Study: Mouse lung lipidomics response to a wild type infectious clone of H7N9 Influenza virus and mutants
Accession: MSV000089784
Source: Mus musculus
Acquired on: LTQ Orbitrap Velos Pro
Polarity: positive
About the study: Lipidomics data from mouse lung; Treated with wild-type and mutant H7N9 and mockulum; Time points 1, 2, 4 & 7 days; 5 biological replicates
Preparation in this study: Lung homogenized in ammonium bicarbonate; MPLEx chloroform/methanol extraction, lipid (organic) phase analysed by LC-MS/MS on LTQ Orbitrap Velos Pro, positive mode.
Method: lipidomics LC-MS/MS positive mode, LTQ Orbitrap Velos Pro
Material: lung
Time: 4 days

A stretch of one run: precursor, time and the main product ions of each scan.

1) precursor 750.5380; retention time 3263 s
strong (>30%): 184.0242 364.2527 387.3101 390.2945 609.5707 691.5839 732.5485
medium (5-30%): 198.0809 361.2670 365.2372 366.2626 566.5057 567.5527 690.5870

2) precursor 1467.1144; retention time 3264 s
strong (>30%): 732.6053 733.5735 734.6023 735.6062
medium (5-30%): 731.8502 736.6633 746.6702 747.6838 748.7251 749.6964 917.7302 918.6079 919.7554 1408.2632

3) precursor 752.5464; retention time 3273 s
strong (>30%): 183.9716 364.1712 365.2457 366.2989 388.2406 389.2936 390.2564 391.2486 392.2462 734.5297
medium (5-30%): 362.2345 387.2899 611.6438 693.5742

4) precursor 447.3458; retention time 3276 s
strong (>30%): 141.1144 289.0978 307.1865
medium (5-30%): 99.1055 148.9967 431.1060
weak (<5%): 289.8033

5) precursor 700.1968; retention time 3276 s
strong (>30%): 237.0447 364.2493
medium (5-30%): 207.0350 311.0659 337.2444 355.0614 371.0720 682.6232
weak (<5%): 385.1066 388.2518 429.1140 575.5358

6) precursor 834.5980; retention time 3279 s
strong (>30%): 184.0009 774.5510
medium (5-30%): 267.9182 355.0271 371.0697 429.1533 445.1044 506.2680 560.2347 649.5258 773.5587 775.5641 816.5503
weak (<5%): 650.5310

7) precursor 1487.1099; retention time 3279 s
strong (>30%): 1120.5526
medium (5-30%): 693.4781 694.5855 734.5500 735.5250 737.7322 748.7744 749.6125 753.6315 756.6207 1121.2660 1122.2076
weak (<5%): 795.7401 1119.5012

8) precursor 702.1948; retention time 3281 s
strong (>30%): 237.0077 238.0061 239.0263
medium (5-30%): 311.1616 313.1665 355.0612 357.0466 364.2170 365.2243 366.3073 371.0671 372.0941 373.0461 683.6804

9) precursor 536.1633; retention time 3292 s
strong (>30%): 149.0450 281.0515 299.0621 415.0371
medium (5-30%): 147.0658 167.0555 221.0845 223.0636 239.0950 326.9659 341.0182 344.9766 359.0288
weak (<5%): 225.0429

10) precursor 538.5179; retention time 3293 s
strong (>30%): 149.0448 184.0732 281.0511 283.0483 299.0619 301.0589
medium (5-30%): 150.0440 151.0416 167.0553 282.0518 300.0620 346.9736 361.0248 417.0349

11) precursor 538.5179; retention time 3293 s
strong (>30%): 521.0648
medium (5-30%): 184.0329 281.0344 283.0449 505.1549 522.1726
weak (<5%): 282.0284 506.1490

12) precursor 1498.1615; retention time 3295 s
strong (>30%): 184.0733
medium (5-30%): 185.0770 186.0776
weak (<5%): 124.9998

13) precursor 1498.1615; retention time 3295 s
strong (>30%): 735.6498 736.6514 737.6282 761.6453 762.6324 763.6516 764.6581
medium (5-30%): 734.6398 738.6940 750.6409 760.6902 776.7419 1130.6873 1439.2625

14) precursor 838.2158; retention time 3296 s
strong (>30%): 184.0253 756.5624
medium (5-30%): 184.9956 185.9810 357.1044 371.1333 373.0940 431.1974 447.1820 449.0776 652.5885 653.5646
weak (<5%): 430.1586 432.0388

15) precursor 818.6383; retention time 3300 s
strong (>30%): 677.6050 760.6538
medium (5-30%): 184.0129 633.6426 758.6115 759.6315
weak (<5%): 800.6538

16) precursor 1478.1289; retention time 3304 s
strong (>30%): 734.6342 744.6677
medium (5-30%): 718.6400 748.6407 758.6632 760.6492 917.6355 1419.1716
weak (<5%): 927.7271

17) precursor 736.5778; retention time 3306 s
strong (>30%): 184.0733
medium (5-30%): 185.0770 186.0777

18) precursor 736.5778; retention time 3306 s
strong (>30%): 184.0362
medium (5-30%): 185.0297 186.0211

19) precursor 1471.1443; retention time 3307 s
strong (>30%): 734.6091 735.6145 736.6151 737.6066
medium (5-30%): 748.6039 749.6412 750.6323 751.6910 918.6656 919.6794 1412.1660
weak (<5%): 920.6920

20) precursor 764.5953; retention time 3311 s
strong (>30%): 184.0162 184.9919 186.0167
medium (5-30%): 186.9821 623.5670 705.4934
weak (<5%): 581.6218 746.6227

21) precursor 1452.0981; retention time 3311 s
strong (>30%): 720.6191 734.6185
medium (5-30%): 692.6775 694.6204 719.6704 735.7983 748.6476 760.7799 903.7417 918.7041 1395.2573
weak (<5%): 718.7072 736.6793 917.2750

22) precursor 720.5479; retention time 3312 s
strong (>30%): 184.0026 551.5589 579.5626
medium (5-30%): 577.6367 578.5968
weak (<5%): 170.0190

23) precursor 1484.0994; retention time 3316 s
strong (>30%): 734.6593 749.5907 750.6072
medium (5-30%): 724.4988 735.7212 736.6229 748.6537 751.6589 763.5112 764.5936 834.7240 932.5480 933.7045 1425.1274

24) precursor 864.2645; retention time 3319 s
strong (>30%): 355.0674 815.1597
medium (5-30%): 266.9474 281.0454 341.0566 371.0784 429.1539 445.1328 503.1015 519.1705 577.0780 593.0854 813.8624 829.2849

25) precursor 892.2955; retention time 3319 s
strong (>30%): 355.0900 815.1138
medium (5-30%): 267.0412 281.0557 340.9891 371.1338 429.1200 445.1408 503.1563 519.1910 577.0605 829.3824
weak (<5%): 593.1611 813.8303

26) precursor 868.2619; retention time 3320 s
strong (>30%): 357.1672 819.0436
medium (5-30%): 283.1110 355.0986 356.1390 358.1703 359.1326 373.1909 431.1625 447.2018 505.2144 579.2333 581.1992 833.2495

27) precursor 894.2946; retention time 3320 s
strong (>30%): 355.0150 356.0977 357.0466 817.1414 831.2521
medium (5-30%): 281.0098 373.1147 429.1573 431.0359 445.1468 503.1584 504.1183 505.1578 579.1202

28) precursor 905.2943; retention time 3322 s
strong (>30%): 317.1108 566.4595 571.9825 653.6530 697.4742 698.2620 759.6984 800.3005 825.2202 844.7981 845.8711 846.5338 860.2059 887.7806

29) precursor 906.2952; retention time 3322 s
strong (>30%): 355.1205 429.1525 430.1012 847.4172 888.9974 889.8076
medium (5-30%): 356.0536 550.6017 568.2715 762.5587 777.6947 846.5952 848.6100 876.7725

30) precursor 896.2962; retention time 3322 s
strong (>30%): 355.1890 356.0879 357.0812 358.0726 819.2546 833.2952
medium (5-30%): 283.1197 343.1088 429.2702 431.1434 447.2239 448.1613 507.2146 818.1124
